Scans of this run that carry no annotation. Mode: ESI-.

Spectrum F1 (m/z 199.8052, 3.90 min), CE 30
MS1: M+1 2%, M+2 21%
strong (>30%): 162.8392 164.8362 199.8050
weak (<5%): 125.8731 156.1028

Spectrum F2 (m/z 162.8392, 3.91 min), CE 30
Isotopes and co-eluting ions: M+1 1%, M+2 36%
strong (>30%): 162.8392
weak (<5%): 59.0138 73.0295 74.0328 91.0553 118.9927 119.0505

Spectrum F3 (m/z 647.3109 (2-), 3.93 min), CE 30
strong (>30%): 624.3069 624.8106 1087.5665 1088.5758
medium (5-30%): 161.0463 171.0063 390.6648 647.3055 826.7379 872.3438 944.2164 1069.5564 1070.5499 1089.5745 1249.6077 1250.6327
weak (<5%): 255.5533 1279.2493

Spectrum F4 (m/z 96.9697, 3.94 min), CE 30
strong (>30%): 78.9590 96.9697

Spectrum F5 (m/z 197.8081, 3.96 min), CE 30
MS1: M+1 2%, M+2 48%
strong (>30%): 162.8392 197.8080
medium (5-30%): 160.8422

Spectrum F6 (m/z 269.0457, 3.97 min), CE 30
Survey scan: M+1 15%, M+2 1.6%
strong (>30%): 269.0456
weak (<5%): 89.0244

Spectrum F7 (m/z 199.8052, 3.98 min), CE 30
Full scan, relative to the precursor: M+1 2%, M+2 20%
strong (>30%): 162.8392 164.8363 199.8051
medium (5-30%): 156.1031
weak (<5%): 125.8733

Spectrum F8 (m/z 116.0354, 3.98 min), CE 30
strong (>30%): 73.0296 116.0352
medium (5-30%): 44.0142 72.0454 74.0247 88.0405 89.0143 98.0248 99.0088
weak (<5%): 71.0141 71.0507

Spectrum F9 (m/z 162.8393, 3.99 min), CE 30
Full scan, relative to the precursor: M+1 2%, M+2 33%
strong (>30%): 162.8392
weak (<5%): 59.0138 73.0294 74.0328 91.0553 118.9927 119.0503

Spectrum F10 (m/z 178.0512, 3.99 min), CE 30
strong (>30%): 92.0506 134.0612 136.0404 178.0510
medium (5-30%): 41.0033 59.0137 89.0245
weak (<5%): 71.0138 107.0504 135.0461 141.8679

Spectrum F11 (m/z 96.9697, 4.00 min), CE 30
strong (>30%): 78.9590 96.9695

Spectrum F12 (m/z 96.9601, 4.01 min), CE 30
strong (>30%): 78.9591 96.9603

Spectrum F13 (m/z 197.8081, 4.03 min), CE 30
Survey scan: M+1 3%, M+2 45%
strong (>30%): 162.8392 197.8080
medium (5-30%): 160.8422

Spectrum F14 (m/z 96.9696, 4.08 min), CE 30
strong (>30%): 78.9590 96.9696

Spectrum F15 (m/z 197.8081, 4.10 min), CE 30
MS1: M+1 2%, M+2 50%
strong (>30%): 162.8392 197.8080
medium (5-30%): 160.8422

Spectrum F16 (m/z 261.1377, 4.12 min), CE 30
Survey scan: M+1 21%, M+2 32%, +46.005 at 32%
strong (>30%): 59.0137 100.0043 102.9331 223.8395

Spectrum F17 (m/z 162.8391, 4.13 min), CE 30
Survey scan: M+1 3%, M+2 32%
strong (>30%): 162.8395
weak (<5%): 59.0139 73.0295 74.0329 91.0555 118.9926 119.0502

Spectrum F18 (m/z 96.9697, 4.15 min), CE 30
strong (>30%): 78.9590 96.9697

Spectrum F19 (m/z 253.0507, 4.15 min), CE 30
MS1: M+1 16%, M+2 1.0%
strong (>30%): 253.0504
weak (<5%): 252.9811 252.9948 253.1055 253.1201

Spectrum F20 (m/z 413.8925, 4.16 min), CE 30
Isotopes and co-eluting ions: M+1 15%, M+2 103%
strong (>30%): 160.8422

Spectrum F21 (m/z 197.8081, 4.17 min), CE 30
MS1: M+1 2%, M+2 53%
strong (>30%): 162.8392 197.8080
medium (5-30%): 160.8422

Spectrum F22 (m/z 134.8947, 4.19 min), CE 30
strong (>30%): 134.8947
weak (<5%): 75.0085

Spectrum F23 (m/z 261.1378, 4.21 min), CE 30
strong (>30%): 102.9333 146.9228 223.8402 224.8404

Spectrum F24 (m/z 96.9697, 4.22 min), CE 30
strong (>30%): 78.9591 96.9697

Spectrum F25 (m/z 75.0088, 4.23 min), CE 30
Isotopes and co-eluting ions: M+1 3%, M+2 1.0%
strong (>30%): 75.0088
weak (<5%): 72.9931

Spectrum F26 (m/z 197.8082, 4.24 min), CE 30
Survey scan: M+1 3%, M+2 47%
strong (>30%): 162.8392 197.8081
medium (5-30%): 160.8422

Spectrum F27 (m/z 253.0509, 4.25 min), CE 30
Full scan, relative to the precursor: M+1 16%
strong (>30%): 253.0508
weak (<5%): 217.8497

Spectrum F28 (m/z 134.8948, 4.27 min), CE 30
strong (>30%): 134.8947
weak (<5%): 44.9297 75.0086 92.0254 99.9258 109.9311

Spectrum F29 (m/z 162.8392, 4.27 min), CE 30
strong (>30%): 162.8400
weak (<5%): 44.9980 59.0139 60.0172 73.0295 74.0330 91.0553 112.0472 118.9922 119.0499

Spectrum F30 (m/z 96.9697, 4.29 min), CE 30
strong (>30%): 78.9591 96.9696

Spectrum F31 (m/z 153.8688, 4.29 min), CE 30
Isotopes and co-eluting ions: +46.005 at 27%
strong (>30%): 153.8688
weak (<5%): 112.0409

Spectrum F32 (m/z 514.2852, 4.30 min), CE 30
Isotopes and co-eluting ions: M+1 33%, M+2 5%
strong (>30%): 514.2848
weak (<5%): 57.1436 226.2371

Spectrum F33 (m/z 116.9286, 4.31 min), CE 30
strong (>30%): 116.9287
medium (5-30%): 73.0295
weak (<5%): 71.0503 99.0088 99.9258

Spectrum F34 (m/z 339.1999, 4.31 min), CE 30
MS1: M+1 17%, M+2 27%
strong (>30%): 339.2000
weak (<5%): 92.1063 211.8592 288.9028

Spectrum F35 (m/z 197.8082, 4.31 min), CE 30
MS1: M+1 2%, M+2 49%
strong (>30%): 162.8393 197.8082
medium (5-30%): 160.8423

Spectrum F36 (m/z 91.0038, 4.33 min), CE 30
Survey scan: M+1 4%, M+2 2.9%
strong (>30%): 44.9982

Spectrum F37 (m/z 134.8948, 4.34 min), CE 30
strong (>30%): 134.8947
weak (<5%): 99.9258

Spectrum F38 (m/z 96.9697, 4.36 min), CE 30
strong (>30%): 78.9591 96.9696

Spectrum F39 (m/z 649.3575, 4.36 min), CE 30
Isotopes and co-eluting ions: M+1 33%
strong (>30%): 242.1149 438.2349 649.3574
medium (5-30%): 78.9592 127.0517 145.0628 195.1145 198.1256 210.1145 224.1049 292.1678 307.1672 394.2466
weak (<5%): 96.9694 173.8235 187.9963 295.0714 392.8929

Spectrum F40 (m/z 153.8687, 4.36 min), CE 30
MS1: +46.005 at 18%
strong (>30%): 153.8687
weak (<5%): 41.9987 66.8859 82.0299 112.0405 113.8396

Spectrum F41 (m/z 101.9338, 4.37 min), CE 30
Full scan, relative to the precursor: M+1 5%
strong (>30%): 101.9338
medium (5-30%): 73.0294
weak (<5%): 58.0299 59.0142 74.0248 74.0327 83.9307

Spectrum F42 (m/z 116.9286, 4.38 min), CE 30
strong (>30%): 116.9286
medium (5-30%): 73.0295
weak (<5%): 99.9258

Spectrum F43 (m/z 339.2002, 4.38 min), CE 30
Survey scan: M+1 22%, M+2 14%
strong (>30%): 339.2000
weak (<5%): 76.7404 124.6929 146.5698 146.9392 226.7014

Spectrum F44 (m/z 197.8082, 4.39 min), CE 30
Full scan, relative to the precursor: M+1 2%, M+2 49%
strong (>30%): 162.8392 197.8081
medium (5-30%): 160.8422

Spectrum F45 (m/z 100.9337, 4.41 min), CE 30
strong (>30%): 100.9336
medium (5-30%): 73.0295
weak (<5%): 55.0192 57.0346 59.0139

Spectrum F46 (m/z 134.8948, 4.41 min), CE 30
strong (>30%): 134.8947
weak (<5%): 91.0189 99.9256

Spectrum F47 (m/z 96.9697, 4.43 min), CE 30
strong (>30%): 78.9590 96.9698

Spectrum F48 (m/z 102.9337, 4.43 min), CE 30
strong (>30%): 102.9317
medium (5-30%): 57.0346 59.0139 86.9500
weak (<5%): 43.0706 100.9293

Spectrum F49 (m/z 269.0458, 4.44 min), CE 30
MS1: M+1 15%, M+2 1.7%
strong (>30%): 269.0453
weak (<5%): 268.9688 269.1056 269.1218

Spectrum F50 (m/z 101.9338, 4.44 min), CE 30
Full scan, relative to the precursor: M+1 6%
strong (>30%): 101.9338
weak (<5%): 57.0348 58.0298 59.0137 73.0295 74.0248 83.9307 91.8703

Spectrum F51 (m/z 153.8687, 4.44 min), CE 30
strong (>30%): 153.8687
weak (<5%): 78.9434 82.0299 104.0502 112.0404

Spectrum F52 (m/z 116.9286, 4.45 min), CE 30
strong (>30%): 116.9286
weak (<5%): 73.0295 99.9259

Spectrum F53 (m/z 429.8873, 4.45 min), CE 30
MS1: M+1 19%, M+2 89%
strong (>30%): 160.8422

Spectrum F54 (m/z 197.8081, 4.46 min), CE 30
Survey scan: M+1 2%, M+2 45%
strong (>30%): 162.8392 197.8081
medium (5-30%): 160.8423

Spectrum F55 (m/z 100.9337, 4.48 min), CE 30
strong (>30%): 100.9337
weak (<5%): 57.0345 59.0138 73.0295

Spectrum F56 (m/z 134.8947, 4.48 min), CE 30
strong (>30%): 134.8947
weak (<5%): 134.0472 134.8672 134.9219 135.0313

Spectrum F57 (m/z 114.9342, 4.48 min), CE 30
strong (>30%): 114.9341
weak (<5%): 41.9984 59.0138 71.0137 71.0502 97.9313

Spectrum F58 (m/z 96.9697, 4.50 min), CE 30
strong (>30%): 78.9591 96.9698

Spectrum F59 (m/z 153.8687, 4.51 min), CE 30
strong (>30%): 153.8687
weak (<5%): 112.0402

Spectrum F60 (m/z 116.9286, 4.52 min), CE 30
strong (>30%): 116.9286
weak (<5%): 73.0295 99.9258

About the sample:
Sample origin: Lacticaseibacillus casei
Instrument: Thermo Orbitrap Exploris 120
Preparation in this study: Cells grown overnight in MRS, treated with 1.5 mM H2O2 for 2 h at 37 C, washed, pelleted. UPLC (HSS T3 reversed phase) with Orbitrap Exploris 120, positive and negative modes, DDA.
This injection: treatment: hydrogen peroxide oxidative stress; method: negative ion mode, reversed phase; dose: 1.5 mM; material: bacterial cells; medium: MRS; genotype: wild type; time: 2 hours
Data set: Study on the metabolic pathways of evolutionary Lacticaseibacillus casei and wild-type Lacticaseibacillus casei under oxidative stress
